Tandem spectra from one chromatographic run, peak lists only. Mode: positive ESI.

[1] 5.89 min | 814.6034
```
	184.073 ... 12
	756.551 ... 100
	814.603 ... 24
```

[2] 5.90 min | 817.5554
```
	179.108 ... 24
	184.073 ... 19
	185.078 ... 5
	219.174 ... 100
	235.170 ... 10
	576.274 ... 5
	632.330 ... 4
	688.393 ... 11
	744.456 ... 27
	744.487 ... 4
	758.560 ... 27
	759.559 ... 88
	800.535 ... 9
```

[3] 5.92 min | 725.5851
```
	542.489 ... 61
	666.481 ... 100
```

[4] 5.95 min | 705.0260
```
	184.073 ... 100
	185.076 ... 20
```

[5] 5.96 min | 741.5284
```
	162.954 ... 1
	184.073 ... 8
	444.218 ... 1
	502.482 ... 2
	503.287 ... 2
	558.458 ... 2
	595.468 ... 2
	596.480 ... 2
	666.486 ... 2
	682.450 ... 25
	703.574 ... 6
	704.574 ... 4
	719.460 ... 4
	725.550 ... 8
	725.581 ... 1
	726.551 ... 1
	726.566 ... 8
	739.219 ... 1
	741.530 ... 100
```

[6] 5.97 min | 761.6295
```
	184.073 ... 25
	703.573 ... 100
	761.625 ... 14
```

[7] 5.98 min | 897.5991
```
	184.073 ... 18
	703.572 ... 100
	897.599 ... 19
```

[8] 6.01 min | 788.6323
```
	184.073 ... 20
	647.502 ... 8
	730.535 ... 13
	770.611 ... 1
	788.625 ... 100
```

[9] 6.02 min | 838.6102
```
	184.073 ... 11
	780.553 ... 100
	838.604 ... 17
```

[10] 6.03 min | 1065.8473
```
	184.073 ... 14
	542.484 ... 6
	666.486 ... 12
	666.510 ... 8
	703.570 ... 100
	704.576 ... 16
	725.561 ... 60
	778.548 ... 7
	780.542 ... 5
	804.531 ... 5
	1065.836 ... 34
```

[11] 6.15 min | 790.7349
```
	184.073 ... 15
	369.352 ... 100
	404.388 ... 38
	649.519 ... 8
	731.455 ... 4
	732.552 ... 6
	756.548 ... 7
	757.555 ... 7
	780.555 ... 7
	781.557 ... 9
	782.569 ... 13
	783.570 ... 7
```

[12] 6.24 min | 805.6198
```
	184.074 ... 28
	621.483 ... 1
	622.490 ... 3
	745.475 ... 1
	746.479 ... 4
	782.569 ... 5
	784.573 ... 1
	787.599 ... 1
	805.618 ... 100
```

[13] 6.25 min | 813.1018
```
	124.998 ... 5
	184.072 ... 36
	478.333 ... 11
	496.339 ... 11
	550.322 ... 11
	623.482 ... 8
	623.517 ... 8
	802.611 ... 5
	806.564 ... 100
```

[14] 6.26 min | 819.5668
```
	184.049 ... 1
	184.073 ... 21
	185.072 ... 3
	186.079 ... 2
	603.524 ... 8
	645.492 ... 1
	646.465 ... 6
	646.514 ... 1
	732.559 ... 20
	769.449 ... 4
	769.479 ... 11
	771.461 ... 11
	772.492 ... 7
	772.522 ... 4
	806.558 ... 16
	807.558 ... 10
	808.573 ... 14
	808.595 ... 7
	809.557 ... 6
	809.592 ... 10
	810.566 ... 4
	819.568 ... 100
```

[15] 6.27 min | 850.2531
```
	184.074 ... 2
	221.083 ... 2
	223.066 ... 3
	266.999 ... 4
	281.050 ... 5
	297.083 ... 5
	341.017 ... 8
	355.071 ... 41
	359.027 ... 3
	371.101 ... 27
	389.110 ... 3
	415.028 ... 2
	429.088 ... 14
	445.118 ... 20
	503.107 ... 6
	519.138 ... 4
	577.127 ... 2
	815.209 ... 16
	850.250 ... 100
```

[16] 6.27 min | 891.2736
```
	59.063 ... 7
	184.073 ... 8
	807.585 ... 1
	831.536 ... 1
	832.589 ... 15
	832.648 ... 2
	833.545 ... 2
	833.594 ... 29
	891.278 ... 100
```

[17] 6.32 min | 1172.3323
```
	184.073 ... 13
	745.471 ... 9
	758.569 ... 73
	759.566 ... 9
	770.568 ... 21
	780.553 ... 49
	781.542 ... 5
	782.569 ... 99
	783.571 ... 11
	804.551 ... 100
	805.554 ... 6
	806.569 ... 16
	828.554 ... 5
	1172.339 ... 59
```

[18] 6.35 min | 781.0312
```
	184.073 ... 77
	185.077 ... 12
	186.077 ... 5
	575.506 ... 6
	597.484 ... 18
	721.476 ... 19
	758.566 ... 36
	759.571 ... 77
	760.570 ... 100
	761.576 ... 45
	762.583 ... 12
```

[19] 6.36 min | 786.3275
```
	184.072 ... 100
	185.076 ... 33
	186.077 ... 27
	187.080 ... 9
	758.560 ... 5
	771.585 ... 4
	782.560 ... 36
	783.579 ... 6
```

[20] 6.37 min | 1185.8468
```
	184.072 ... 22
	758.557 ... 41
	758.620 ... 5
	759.568 ... 27
	760.571 ... 5
	780.552 ... 11
	781.559 ... 10
	782.564 ... 100
	783.563 ... 53
	783.604 ... 5
	805.550 ... 8
	806.570 ... 75
	807.567 ... 61
	807.615 ... 5
	808.584 ... 16
	832.582 ... 8
	855.560 ... 5
	1185.839 ... 11
```

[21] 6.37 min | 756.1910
```
	124.999 ... 7
	184.072 ... 100
	184.096 ... 7
	733.565 ... 8
	735.547 ... 8
```

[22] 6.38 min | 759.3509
```
	125.000 ... 7
	184.073 ... 100
	185.075 ... 23
	757.131 ... 6
```

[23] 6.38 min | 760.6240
```
	125.000 ... 5
	184.072 ... 100
	185.075 ... 54
	186.077 ... 27
	758.130 ... 12
```

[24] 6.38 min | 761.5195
```
	184.073 ... 100
	185.076 ... 40
	186.077 ... 29
```

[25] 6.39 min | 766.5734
```
	184.073 ... 30
	625.508 ... 25
	758.566 ... 100
	766.564 ... 70
```

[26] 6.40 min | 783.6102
```
	125.000 ... 5
	184.073 ... 100
	185.076 ... 37
	781.054 ... 11
```

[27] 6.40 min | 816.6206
```
	184.073 ... 14
	758.567 ... 100
	816.616 ... 17
```

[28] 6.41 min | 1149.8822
```
	184.073 ... 10
	758.567 ... 100
	759.571 ... 51
	782.567 ... 46
	783.569 ... 25
```

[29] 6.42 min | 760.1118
```
	125.000 ... 7
	184.073 ... 100
	185.076 ... 33
	757.131 ... 4
```

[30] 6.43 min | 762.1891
```
	184.073 ... 100
	185.076 ... 39
	186.077 ... 29
	187.081 ... 4
```

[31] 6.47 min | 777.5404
```
	184.074 ... 3
	185.074 ... 1
	443.267 ... 1
	478.328 ... 8
	490.299 ... 1
	502.328 ... 10
	503.338 ... 1
	521.300 ... 1
	575.502 ... 4
	576.518 ... 1
	637.420 ... 1
	649.420 ... 5
	664.269 ... 1
	737.452 ... 4
	758.568 ... 12
	759.572 ... 2
	760.569 ... 1
	777.541 ... 100
```

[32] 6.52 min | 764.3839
```
	184.073 ... 10
	579.531 ... 23
	623.500 ... 100
	758.567 ... 13
```

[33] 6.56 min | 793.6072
```
	184.074 ... 27
	759.570 ... 5
	784.585 ... 100
	785.589 ... 82
```

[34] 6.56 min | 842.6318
```
	184.073 ... 11
	784.586 ... 100
	842.634 ... 18
```

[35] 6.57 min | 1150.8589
```
	184.074 ... 9
	758.568 ... 100
	759.573 ... 48
	784.584 ... 49
	785.589 ... 24
```

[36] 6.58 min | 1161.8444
```
	184.074 ... 17
	746.571 ... 39
	747.574 ... 20
	758.571 ... 100
	759.571 ... 47
	780.554 ... 49
	781.560 ... 21
	782.565 ... 12
	783.570 ... 7
	784.584 ... 83
	785.591 ... 34
	806.571 ... 29
	807.570 ... 14
	808.584 ... 9
	1161.856 ... 37
```

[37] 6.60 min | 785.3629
```
	125.000 ... 7
	184.072 ... 100
	185.075 ... 26
	783.061 ... 8
```

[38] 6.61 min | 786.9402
```
	125.000 ... 5
	184.072 ... 100
	185.075 ... 51
	186.077 ... 23
	784.062 ... 10
```

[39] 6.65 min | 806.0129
```
	184.074 ... 56
	185.076 ... 5
	784.584 ... 98
	785.589 ... 100
	786.588 ... 29
```

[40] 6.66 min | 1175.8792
```
	184.073 ... 13
	758.567 ... 36
	759.570 ... 21
	766.573 ... 5
	782.566 ... 13
	783.576 ... 6
	784.586 ... 100
	785.588 ... 34
	786.586 ... 4
	808.584 ... 36
	809.585 ... 18
```

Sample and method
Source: Homo sapiens
Run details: treatment: before aromatase inhibitor therapy; clinical group: stopped therapy within 6 months due to arthralgia; method: positive mode; time: baseline; material: serum
Project: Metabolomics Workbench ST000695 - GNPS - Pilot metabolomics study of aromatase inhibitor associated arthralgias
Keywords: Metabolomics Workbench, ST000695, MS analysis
